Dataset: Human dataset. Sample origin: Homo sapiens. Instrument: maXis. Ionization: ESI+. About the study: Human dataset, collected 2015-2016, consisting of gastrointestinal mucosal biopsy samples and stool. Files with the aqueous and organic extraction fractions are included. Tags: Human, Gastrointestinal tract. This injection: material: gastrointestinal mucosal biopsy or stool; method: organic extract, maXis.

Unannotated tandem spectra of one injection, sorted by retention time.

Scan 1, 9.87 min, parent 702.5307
strong [over 33%]	184.070,339.284
medium [8 to 33%]	185.074,279.263,313.266,340.285,364.254,561.515
weak [up to 8%]	124.997,311.248,337.267,339.162,563.529,564.536

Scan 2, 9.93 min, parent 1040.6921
strong [over 33%]	264.274,518.504,536.515,537.516
medium [8 to 33%]	184.075,252.275,265.277,272.265,282.285,506.503,519.506,538.523,698.567,1022.674

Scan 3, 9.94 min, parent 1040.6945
strong [over 33%]	264.274,518.501,536.515
medium [8 to 33%]	184.076,252.272,265.276,282.285,506.503,507.504,519.506,537.518,698.567,860.615,1022.692

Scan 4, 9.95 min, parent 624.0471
strong [over 33%]	622.042
medium [8 to 33%]	540.017
weak [up to 8%]	331.960,393.979,413.984,415.981,455.996,476.002,478.000,558.026,624.048

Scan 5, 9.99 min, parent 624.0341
strong [over 33%]	622.031
medium [8 to 33%]	540.006
weak [up to 8%]	393.970,413.976,455.989,475.995,477.990,541.009,558.017,624.034

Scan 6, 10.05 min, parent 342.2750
strong [over 33%]	184.071,262.251
medium [8 to 33%]	98.985,124.999,135.116,136.105,163.072,186.090,263.249,265.262
weak [up to 8%]	74.873,96.077,108.986,165.125

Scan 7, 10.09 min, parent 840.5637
strong [over 33%]	184.072
medium [8 to 33%]	185.076,657.502,781.487,840.562
weak [up to 8%]	104.105,124.996,579.526,655.567,656.570,657.567,658.501,778.600,782.493

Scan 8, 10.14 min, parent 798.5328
strong [over 33%]	184.074
medium [8 to 33%]	185.076,612.471,613.480,737.471,796.548
weak [up to 8%]	146.982,611.467,614.486,735.456,736.460,738.477,782.569,783.571

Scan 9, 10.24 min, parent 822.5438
strong [over 33%]	184.070
medium [8 to 33%]	146.979,185.072,637.469,638.468,639.483,640.487,763.473,764.474,822.544
weak [up to 8%]	186.073,641.483,761.455,820.569

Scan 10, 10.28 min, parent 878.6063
strong [over 33%]	184.070,264.265,518.486,536.495
medium [8 to 33%]	252.264,265.269,282.275,506.487,519.493,520.499,537.499,538.504,556.515,698.543

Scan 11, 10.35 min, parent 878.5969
strong [over 33%]	264.263,518.480,536.490
medium [8 to 33%]	184.069,252.264,265.265,272.252,282.271,506.480,519.483,520.493,537.494,698.540
weak [up to 8%]	860.597

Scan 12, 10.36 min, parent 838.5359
strong [over 33%]	184.069,655.474,779.465
medium [8 to 33%]	146.978,653.462,655.551,656.476,657.484,750.450,751.457,777.454,780.466,781.479,838.535

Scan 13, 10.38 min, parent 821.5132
strong [over 33%]	184.066,637.452
medium [8 to 33%]	185.069,638.452,639.466,761.440,762.444,763.451
weak [up to 8%]	124.995,186.068,633.549,640.470,818.549,821.512

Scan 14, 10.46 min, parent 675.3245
strong [over 33%]	184.074,675.322
medium [8 to 33%]	185.077,313.272
weak [up to 8%]	91.057,124.999,282.287,286.065,311.261,345.263,505.396,619.270,655.360,673.599

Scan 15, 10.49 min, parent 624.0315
strong [over 33%]	622.028
medium [8 to 33%]	540.005
weak [up to 8%]	331.950,393.970,413.975,415.972,455.986,475.991,477.988,558.014,624.031

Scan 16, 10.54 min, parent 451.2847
strong [over 33%]	183.139,451.286
medium [8 to 33%]	114.092,184.139,205.124,448.296
weak [up to 8%]	57.019,133.084,159.069,183.171,293.165,420.194,433.272,449.390

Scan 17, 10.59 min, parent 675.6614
strong [over 33%]	338.335
medium [8 to 33%]	303.298,321.308,339.338
weak [up to 8%]	111.113,135.114,142.119,149.129,156.135,163.144,170.150,226.211,304.302,322.311

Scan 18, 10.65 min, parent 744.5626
strong [over 33%]	184.067
medium [8 to 33%]	185.070,605.528
weak [up to 8%]	124.996,135.111,603.511,606.533,683.475,742.547,744.563

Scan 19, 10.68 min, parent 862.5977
strong [over 33%]	184.067,264.261,520.492,605.532
medium [8 to 33%]	146.977,252.261,265.264,282.272,283.014,341.293,502.482,521.498,606.531,681.488

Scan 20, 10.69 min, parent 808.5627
strong [over 33%]	184.069
medium [8 to 33%]	146.978,603.520,625.501,749.490,750.491,808.562
weak [up to 8%]	185.074,207.995,265.249,465.228,604.527,626.502,627.507

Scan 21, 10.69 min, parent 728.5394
strong [over 33%]	184.069,337.266,339.280,542.477,543.481,666.466,667.470,725.537
medium [8 to 33%]	146.978,307.292,338.268,340.282,668.469,726.540

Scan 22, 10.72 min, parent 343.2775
strong [over 33%]	184.069,264.263
medium [8 to 33%]	98.980,124.997,185.074,265.265
weak [up to 8%]	80.951,86.098,96.073,125.998,166.057,256.259,266.265,341.377

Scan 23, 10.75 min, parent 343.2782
strong [over 33%]	184.069,264.262
medium [8 to 33%]	124.997,185.071,265.265
weak [up to 8%]	95.085,98.981,104.105,107.080,126.000,166.059,256.255,266.265

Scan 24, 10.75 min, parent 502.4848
strong [over 33%]	264.261
medium [8 to 33%]	131.121,145.098,149.126,170.143,180.141,203.041,265.264,291.100,337.978,339.276,340.207,429.937,502.487

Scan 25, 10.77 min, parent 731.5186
strong [over 33%]	184.070
medium [8 to 33%]	185.072,521.252
weak [up to 8%]	264.263,337.265,462.770,471.772,472.272,472.774,502.487,520.495,521.501,522.256,523.249

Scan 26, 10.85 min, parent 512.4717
strong [over 33%]	512.470
medium [8 to 33%]	144.103,271.267,453.395
weak [up to 8%]	125.001,133.086,145.109,155.182,193.084,266.148,293.151,397.191,454.398,464.735

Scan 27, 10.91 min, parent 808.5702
strong [over 33%]	184.072
medium [8 to 33%]	146.980,625.510,808.573
weak [up to 8%]	124.999,185.076,331.257,603.529,623.490,626.513,627.518,749.503,750.503,751.510

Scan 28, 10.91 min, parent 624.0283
strong [over 33%]	622.024
medium [8 to 33%]	540.001
weak [up to 8%]	331.952,393.966,413.975,415.971,455.983,475.990,477.985,541.005,558.011,624.029

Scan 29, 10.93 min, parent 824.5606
strong [over 33%]	184.070
medium [8 to 33%]	305.976,306.977,639.484,640.488,641.500,763.469,765.488,822.549,824.558
weak [up to 8%]	185.072,642.496,764.479,766.494

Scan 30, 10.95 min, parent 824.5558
strong [over 33%]	184.070,639.481
medium [8 to 33%]	146.978,185.072,305.972,640.485,641.495,642.499,763.467,765.481,822.537,824.560
weak [up to 8%]	764.468,766.492

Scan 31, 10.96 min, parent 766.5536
strong [over 33%]	146.978,184.070
medium [8 to 33%]	137.127,185.072,186.074,279.265,561.512,579.522,627.522,707.483,708.483,709.489,766.555
weak [up to 8%]	583.490

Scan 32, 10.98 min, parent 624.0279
strong [over 33%]	622.023
medium [8 to 33%]	540.000
weak [up to 8%]	331.949,351.957,393.966,413.974,455.983,475.988,477.984,541.000,558.009,624.026

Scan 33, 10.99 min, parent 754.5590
strong [over 33%]	184.071
medium [8 to 33%]	146.980,185.076,277.210,361.267,363.283,364.286,617.507
weak [up to 8%]	121.101,135.115,391.313,392.290,393.294,625.507

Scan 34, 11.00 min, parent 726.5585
strong [over 33%]	184.074,542.491,666.481
medium [8 to 33%]	146.982,543.493,667.484,726.556
weak [up to 8%]	125.001,185.076,337.274,339.289,392.290,544.496,668.489

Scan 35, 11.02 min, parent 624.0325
strong [over 33%]	622.030
medium [8 to 33%]	540.006
weak [up to 8%]	331.953,393.971,455.986,475.993,477.988,558.016,624.035

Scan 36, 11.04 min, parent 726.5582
strong [over 33%]	184.074
medium [8 to 33%]	542.489,666.482
weak [up to 8%]	125.001,146.982,185.075,337.272,339.291,543.495,544.505,667.482,668.499,726.555

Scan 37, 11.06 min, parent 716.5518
strong [over 33%]	184.071,264.266
medium [8 to 33%]	252.265,518.484
weak [up to 8%]	124.999,265.269,282.276,339.284,353.262,506.486,519.490,521.505,536.497,698.544

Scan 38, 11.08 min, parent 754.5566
strong [over 33%]	184.072
medium [8 to 33%]	185.074,363.283,568.502,569.499,617.508,692.491
weak [up to 8%]	146.980,307.297,391.313,392.289,693.488,751.564,752.565

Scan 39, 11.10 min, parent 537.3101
strong [over 33%]	537.310
medium [8 to 33%]	184.075
weak [up to 8%]	133.101,137.100,165.092,181.059,209.078,228.153,233.225,239.126,282.276,300.290,505.381,535.430

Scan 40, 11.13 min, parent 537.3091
strong [over 33%]	537.309
medium [8 to 33%]	81.022,109.107,121.099,135.076,144.104,151.110,163.071,265.264,282.286,301.291,372.281,535.315
weak [up to 8%]	123.119

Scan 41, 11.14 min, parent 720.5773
strong [over 33%]	184.071
medium [8 to 33%]	264.264,265.267
weak [up to 8%]	185.073,252.264,282.273,283.278,519.486,537.495,720.576

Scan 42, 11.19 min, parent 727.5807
strong [over 33%]	184.076
medium [8 to 33%]	146.984,544.512,668.505,669.509,727.580
weak [up to 8%]	185.078,337.277,339.295,542.498,545.517,666.493,670.512,725.563

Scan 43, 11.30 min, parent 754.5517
strong [over 33%]	184.077
medium [8 to 33%]	146.984,185.080,569.460,752.530,754.550
weak [up to 8%]	125.001,363.295,392.303,465.243,547.483,570.470,693.457,694.461

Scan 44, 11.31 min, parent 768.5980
strong [over 33%]	184.077
medium [8 to 33%]	146.985,279.271,563.546,707.508,709.524,710.531,766.582,768.601
weak [up to 8%]	120.970,171.119,359.264,364.303,627.548

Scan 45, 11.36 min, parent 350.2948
strong [over 33%]	184.074,264.269
medium [8 to 33%]	125.000,265.272
weak [up to 8%]	86.093,98.983,135.118,166.062,183.066,210.213,228.893,278.284,279.296,303.224

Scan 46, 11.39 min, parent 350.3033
strong [over 33%]	184.079,264.276
medium [8 to 33%]	125.002,256.275
weak [up to 8%]	98.985,113.053,163.157,166.069,256.033,265.279,266.288,278.291,279.299,284.308

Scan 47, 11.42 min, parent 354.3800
strong [over 33%]	184.078,354.380
medium [8 to 33%]	125.002,185.082,264.275,265.280,284.301,285.303
weak [up to 8%]	158.154,166.067,172.172,200.244,266.301,337.237

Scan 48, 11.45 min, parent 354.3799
strong [over 33%]	184.078,264.273,354.380
medium [8 to 33%]	125.003,185.079,284.299
weak [up to 8%]	117.903,124.095,139.011,166.070,216.186,265.275,275.006,285.300

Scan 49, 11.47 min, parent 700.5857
strong [over 33%]	184.077,264.275
medium [8 to 33%]	252.274,265.278,282.285,520.518
weak [up to 8%]	185.079,266.284,283.289,339.295,502.507,521.521,682.573,683.580

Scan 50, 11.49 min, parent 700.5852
strong [over 33%]	184.077,264.274
medium [8 to 33%]	252.274,265.276,282.285,520.519
weak [up to 8%]	125.002,185.081,339.296,502.507,504.521,521.522,682.574,683.575

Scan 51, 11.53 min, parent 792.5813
strong [over 33%]	184.077,605.562,606.566
medium [8 to 33%]	185.079,265.259,339.295,352.294,607.570
weak [up to 8%]	135.118,155.015,341.311,385.282,604.555,733.523

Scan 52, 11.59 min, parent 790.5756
strong [over 33%]	184.078,605.563
medium [8 to 33%]	185.080,603.547,606.566
weak [up to 8%]	186.082,265.257,267.274,339.296,341.314,352.293,604.552,607.569,787.622

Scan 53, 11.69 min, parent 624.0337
strong [over 33%]	622.031
medium [8 to 33%]	540.006
weak [up to 8%]	393.971,415.974,455.987,475.996,477.991,558.017,624.035

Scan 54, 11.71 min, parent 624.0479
strong [over 33%]	622.044
medium [8 to 33%]	540.019
weak [up to 8%]	289.951,393.979,455.997,476.004,478.000,541.022,558.029,624.045

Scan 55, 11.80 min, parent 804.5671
strong [over 33%]	184.078
medium [8 to 33%]	146.985,621.498,804.567
weak [up to 8%]	185.081,599.516,622.500,745.493,746.493

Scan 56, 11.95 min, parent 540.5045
strong [over 33%]	540.505
medium [8 to 33%]	85.031,144.103,184.075,379.395,481.423
weak [up to 8%]	151.149,169.028,201.183,239.166,254.099,340.304,446.325,482.434

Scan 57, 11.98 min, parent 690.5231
strong [over 33%]	549.500,550.506
medium [8 to 33%]	121.107,184.078,237.230,239.242,311.266,551.511
weak [up to 8%]	95.087,135.118,185.082,211.209,313.282,325.277

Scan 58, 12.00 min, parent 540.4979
strong [over 33%]	540.497
medium [8 to 33%]	144.101,184.071,397.396,481.421
weak [up to 8%]	113.128,167.035,218.027,300.291,319.109,356.355,493.968,497.283,538.714

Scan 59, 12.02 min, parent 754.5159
strong [over 33%]	146.978,184.069
medium [8 to 33%]	549.474,550.476,570.507,571.454,571.506,572.458,694.495,695.443,696.443,754.514
weak [up to 8%]	363.279,573.466

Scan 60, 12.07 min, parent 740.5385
strong [over 33%]	184.077,313.280,599.515,600.519
medium [8 to 33%]	239.243,314.284,330.285,601.522
weak [up to 8%]	119.088,133.104,164.011,203.184,269.231,367.292

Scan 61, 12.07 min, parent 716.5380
strong [over 33%]	575.516,576.519
medium [8 to 33%]	184.077,577.525
weak [up to 8%]	109.103,153.130,185.080,239.241,263.245,306.285,313.281,337.280,339.295,578.530

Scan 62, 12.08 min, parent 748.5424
strong [over 33%]	184.078
medium [8 to 33%]	359.266,361.283,385.281
weak [up to 8%]	131.088,185.081,360.269,362.285,364.269,386.285,388.270,390.284,605.563,746.621

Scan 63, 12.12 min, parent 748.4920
strong [over 33%]	184.065,385.256
medium [8 to 33%]	279.256,364.244,386.259,607.479
weak [up to 8%]	119.079,121.095,145.093,266.272,359.241,361.258,387.262,605.520

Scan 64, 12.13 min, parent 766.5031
strong [over 33%]	184.065,625.490
medium [8 to 33%]	339.274,626.492
weak [up to 8%]	95.081,121.094,135.108,185.069,239.226,330.261,340.276,623.471,624.476,627.499

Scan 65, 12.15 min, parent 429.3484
strong [over 33%]	165.082
medium [8 to 33%]	149.087,163.103,166.085,177.081,191.096,205.111,219.125,233.140,429.350
weak [up to 8%]	137.087,175.102,179.097,187.100

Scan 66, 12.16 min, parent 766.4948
strong [over 33%]	184.063,339.270,625.484,626.486
medium [8 to 33%]	265.237,330.260,340.273,627.490
weak [up to 8%]	119.079,133.093,135.110,185.066,203.168,393.278

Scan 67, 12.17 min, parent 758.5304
strong [over 33%]	184.066
medium [8 to 33%]	185.067,758.530
weak [up to 8%]	124.993

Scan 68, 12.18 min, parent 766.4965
strong [over 33%]	184.063,339.271,625.485,626.488
medium [8 to 33%]	185.067,203.169,265.239,340.274,627.491
weak [up to 8%]	119.080,121.094,135.108,330.262,361.254

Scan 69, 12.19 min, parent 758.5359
strong [over 33%]	184.068,185.068
medium [8 to 33%]	124.994,758.533
weak [up to 8%]	104.101,166.054,186.069,496.314

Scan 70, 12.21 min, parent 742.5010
strong [over 33%]	184.064,601.486,602.491
medium [8 to 33%]	599.472,603.496
weak [up to 8%]	95.080,135.110,185.067,263.223,265.239,306.262,313.257,337.255,600.476

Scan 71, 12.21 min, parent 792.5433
strong [over 33%]	184.064
medium [8 to 33%]	185.066,605.516,606.519,651.496
weak [up to 8%]	124.993,161.122,247.225,339.272,607.524,649.486,652.502,790.529,792.537

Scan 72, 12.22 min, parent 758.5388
strong [over 33%]	184.069,185.069
medium [8 to 33%]	124.994,758.536
weak [up to 8%]	104.102,186.069,496.316

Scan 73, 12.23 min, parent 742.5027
strong [over 33%]	184.064,601.489,602.493
medium [8 to 33%]	263.223,603.498
weak [up to 8%]	95.081,109.095,265.239,306.264,313.259,337.258,339.272,599.477,604.505

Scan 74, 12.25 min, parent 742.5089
strong [over 33%]	601.496,602.498
medium [8 to 33%]	184.066,603.503
weak [up to 8%]	95.081,109.096,123.111,135.111,263.227,265.241,306.267,308.282,337.262,339.276

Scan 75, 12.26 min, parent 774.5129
strong [over 33%]	184.066,385.258
medium [8 to 33%]	185.068,386.261,390.261
weak [up to 8%]	109.096,121.095,124.994,131.078,146.977,305.273,387.268,391.259,631.535

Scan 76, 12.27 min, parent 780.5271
strong [over 33%]	184.068
medium [8 to 33%]	146.977,575.486,597.466,721.453,780.526
weak [up to 8%]	124.995,185.071,576.487,598.469,722.458

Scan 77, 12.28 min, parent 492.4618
strong [over 33%]	236.230
medium [8 to 33%]	224.230,237.235,254.240,256.248,264.261,265.264
weak [up to 8%]	67.879,135.113,145.099,170.962,252.260,255.240,300.344

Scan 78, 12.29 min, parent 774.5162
strong [over 33%]	184.068,385.262
medium [8 to 33%]	386.265,390.267
weak [up to 8%]	119.082,121.096,124.997,135.112,159.112,185.069,292.293,339.280,508.262,633.502

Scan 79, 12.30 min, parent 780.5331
strong [over 33%]	146.978,184.070
medium [8 to 33%]	575.490,597.470,598.474,721.460,722.463,780.533
weak [up to 8%]	124.996,185.072,576.495,599.477

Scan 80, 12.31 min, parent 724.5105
strong [over 33%]	184.069,361.265
medium [8 to 33%]	203.175,266.278,269.219,279.262,362.269,364.253
weak [up to 8%]	119.082,121.098,133.097,185.072,330.269,583.493

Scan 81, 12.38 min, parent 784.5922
strong [over 33%]	184.077
medium [8 to 33%]	185.078,784.590
weak [up to 8%]	125.001,186.079

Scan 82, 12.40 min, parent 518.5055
strong [over 33%]	262.258
medium [8 to 33%]	250.261,256.267,263.264,280.268,281.277
weak [up to 8%]	95.089,207.073,223.891,251.263,262.156,264.264,282.285,500.487

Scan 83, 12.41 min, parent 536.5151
strong [over 33%]	262.260
medium [8 to 33%]	250.258,263.263,280.270
weak [up to 8%]	251.261,256.269,264.270,281.273,518.503

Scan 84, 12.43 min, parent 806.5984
strong [over 33%]	184.081
medium [8 to 33%]	146.988,623.526,624.528,747.522,806.598
weak [up to 8%]	125.005,185.083,601.543,748.525,749.533

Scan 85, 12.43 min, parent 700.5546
strong [over 33%]	184.081,337.288,339.302
medium [8 to 33%]	135.123,263.244,266.296,279.279,311.274,338.291,340.306,364.276,365.280,559.531,561.545

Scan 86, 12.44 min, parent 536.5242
strong [over 33%]	262.264
medium [8 to 33%]	250.263,263.266,264.279,280.274
weak [up to 8%]	236.249,251.268,252.279,256.273,265.279,281.282,282.285,283.289,518.507

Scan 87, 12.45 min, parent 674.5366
strong [over 33%]	311.270
medium [8 to 33%]	155.015,184.083,312.274,313.283,364.275,365.272,534.524,535.530,536.526
weak [up to 8%]	251.808,434.279,533.518,671.516

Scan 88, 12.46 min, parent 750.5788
strong [over 33%]	361.291,387.308
medium [8 to 33%]	184.083,266.297,279.281,362.295,364.279,388.312,390.294,609.553
weak [up to 8%]	119.091,121.107,185.084,365.282

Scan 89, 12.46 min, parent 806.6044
strong [over 33%]	184.082
medium [8 to 33%]	146.989,623.530,624.534,747.528,806.604
weak [up to 8%]	185.085,465.260,601.546,602.551,748.530,749.533

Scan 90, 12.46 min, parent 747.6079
strong [over 33%]	184.082,387.308
medium [8 to 33%]	279.281,361.291,364.278,388.310
weak [up to 8%]	119.091,185.086,266.297,356.313,362.293,390.295,603.555,609.552

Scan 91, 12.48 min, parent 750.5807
strong [over 33%]	184.083,361.292,387.309
medium [8 to 33%]	203.189,279.282,362.295,364.279,388.311,390.296,609.554
weak [up to 8%]	119.091,133.107,135.123,266.297
